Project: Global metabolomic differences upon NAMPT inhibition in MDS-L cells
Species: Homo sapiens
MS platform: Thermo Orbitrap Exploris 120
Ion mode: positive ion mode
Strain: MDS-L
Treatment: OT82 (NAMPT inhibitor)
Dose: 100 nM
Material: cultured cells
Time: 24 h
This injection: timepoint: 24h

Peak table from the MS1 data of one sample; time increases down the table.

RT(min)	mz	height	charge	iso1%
1.06	369.352	5.1e4	1	30
1.06	120.027	4.7e4	-	-
1.07	129.055	5.4e4	-	-
1.07	116.053	3.2e4	-	-
1.08	162.058	5.5e4	-	-
1.08	160.076	3.9e4	-	-
1.08	198.053	2.9e4	-	-
1.08	289.966	5.1e4	-	-
1.09	232.980	1.0e5	-	-
1.09	269.211	4.1e4	-	-
1.09	217.957	3.1e4	-	-
1.10	169.977	3.5e4	-	-
1.10	153.998	5.8e4	-	-
1.10	82.022	5.2e4	-	-
1.10	148.958	3.3e4	-	-
1.11	231.916	1.2e5	-	-
1.11	116.524	3.1e4	-	-
1.12	94.547	2.7e4	-	-
1.13	116.962	8.4e4	-	-
1.13	101.012	6.3e4	-	-
1.14	508.828	9.3e4	-	-
1.14	146.982	2.5e4	-	-
1.15	90.009	1.1e5	-	-
1.15	83.038	8.9e4	-	-
1.15	362.226	4.9e4	-	-
1.15	259.402	3.1e4	-	-
1.15	490.817	4.7e4	-	-
1.16	139.003	3.1e4	-	-
1.17	298.082	2.9e4	-	-
1.18	107.020	3.4e4	-	-
1.19	110.522	9.4e4	-	-
1.19	173.030	3.8e4	-	-
1.19	244.430	3.4e4	-	-
1.19	183.988	2.7e4	-	-
1.20	84.081	1.3e5	-	-
1.20	210.933	9.7e4	-	-
1.20	110.542	1.1e5	-	-
1.20	273.949	3.7e4	-	-
1.21	301.474	6.1e4	-	-
1.21	101.012	5.3e4	-	-
